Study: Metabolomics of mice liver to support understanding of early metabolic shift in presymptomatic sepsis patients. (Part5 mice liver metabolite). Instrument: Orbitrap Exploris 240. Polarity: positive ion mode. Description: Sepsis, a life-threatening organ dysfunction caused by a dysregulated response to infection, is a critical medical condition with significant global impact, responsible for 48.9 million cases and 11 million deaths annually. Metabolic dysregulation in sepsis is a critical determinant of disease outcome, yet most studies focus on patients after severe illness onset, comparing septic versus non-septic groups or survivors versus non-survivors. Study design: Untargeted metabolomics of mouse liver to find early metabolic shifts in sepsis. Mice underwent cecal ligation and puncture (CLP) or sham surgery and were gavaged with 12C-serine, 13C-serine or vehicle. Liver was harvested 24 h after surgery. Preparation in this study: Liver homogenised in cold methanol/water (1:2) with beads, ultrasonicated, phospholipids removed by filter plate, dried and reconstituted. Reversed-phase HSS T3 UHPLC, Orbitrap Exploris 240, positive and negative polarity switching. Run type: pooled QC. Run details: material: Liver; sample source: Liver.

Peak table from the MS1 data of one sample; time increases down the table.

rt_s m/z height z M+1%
457 203.128 1.3e6 - -
457 225.110 5.8e5 - -
457 185.117 3.7e5 - -
459 683.211 1.2e6 - -
459 205.143 1.2e6 - -
459 819.651 1.1e6 - -
459 381.254 1.1e6 - -
459 169.122 2.9e5 - -
460 257.222 1.2e6 - -
460 315.134 6.6e5 - -
460 205.122 6.3e5 - -
460 186.149 6.0e5 - -
461 337.116 7.3e5 - -
461 384.296 6.4e5 - -
461 144.138 5.7e5 - -
461 367.269 5.3e5 - -
461 163.075 7.6e5 - -
461 800.180 4.7e5 - -
461 353.266 2.9e5 - -
461 170.118 2.8e5 - -
463 217.122 9.3e5 - -
464 378.212 1.2e6 - -
465 495.224 1.1e6 - -
465 243.195 1.3e6 - -
465 107.049 1.2e6 - -
465 177.055 1.1e6 - -
465 242.211 1.0e6 - -
465 227.212 8.7e5 - -
465 95.086 7.3e5 - -
465 249.149 5.6e5 - -
465 199.180 4.5e5 - -
466 109.101 1.2e6 - -
467 304.894 4.8e5 - -
467 236.907 3.5e5 - -
467 123.080 3.3e5 - -
467 241.178 5.0e5 - -
467 195.138 3.3e5 - -
468 217.143 2.9e5 - -
469 346.223 7.5e5 - -
469 219.138 3.8e5 - -
469 225.043 1.3e6 - -
469 237.079 8.7e5 - -
469 264.055 8.2e5 - -
469 265.053 6.1e5 - -
469 191.164 4.0e5 - -
469 267.195 2.1e5 - -
470 240.196 5.1e5 - -
470 215.164 4.1e5 - -
470 183.138 2.8e5 - -
470 101.060 1.7e5 - -
471 170.154 7.2e5 - -
471 237.157 6.9e5 - -
471 100.076 2.9e5 - -
471 265.104 9.1e5 - -
471 308.170 5.7e5 - -
471 237.147 4.3e5 - -
471 84.960 1.9e5 - -
472 317.243 7.4e5 - -
473 350.987 7.0e5 - -
473 534.255 1.2e6 - -
473 348.990 6.7e5 - -
473 254.994 6.5e5 - -
473 98.984 6.0e5 - -
473 176.989 4.6e5 - -
474 244.206 4.2e5 - -
475 267.925 1.8e5 - -
475 308.186 4.6e5 - -
475 197.154 3.2e5 - -
475 210.185 2.4e5 - -
476 202.180 7.5e5 - -
476 266.139 5.0e5 - -
476 169.086 1.6e5 - -
477 485.811 1.1e6 - -
477 620.291 8.6e5 - -
477 242.212 4.2e5 - -
477 183.174 1.4e5 - -
477 153.091 1.3e5 - -
478 225.149 1.4e6 - -
478 396.274 2.8e5 - -
478 163.075 1.9e5 - -
478 102.091 1.3e5 - -
478 139.148 1.4e6 - -
478 81.070 1.3e6 - -
478 179.107 6.6e5 - -
478 97.101 5.5e5 - -
478 177.127 4.8e5 - -
478 277.179 3.2e5 - -
478 187.148 3.2e5 - -
478 213.185 2.2e5 - -
479 309.204 5.3e5 - -
479 427.317 3.0e5 - -
479 205.159 2.4e5 - -
479 207.174 2.1e5 - -
480 179.143 1.4e5 - -
480 209.154 1.3e6 - -
480 225.196 1.2e6 - -
480 228.269 7.5e5 - -
480 90.977 3.7e5 - -
480 267.195 3.0e5 - -
480 285.206 2.9e5 - -
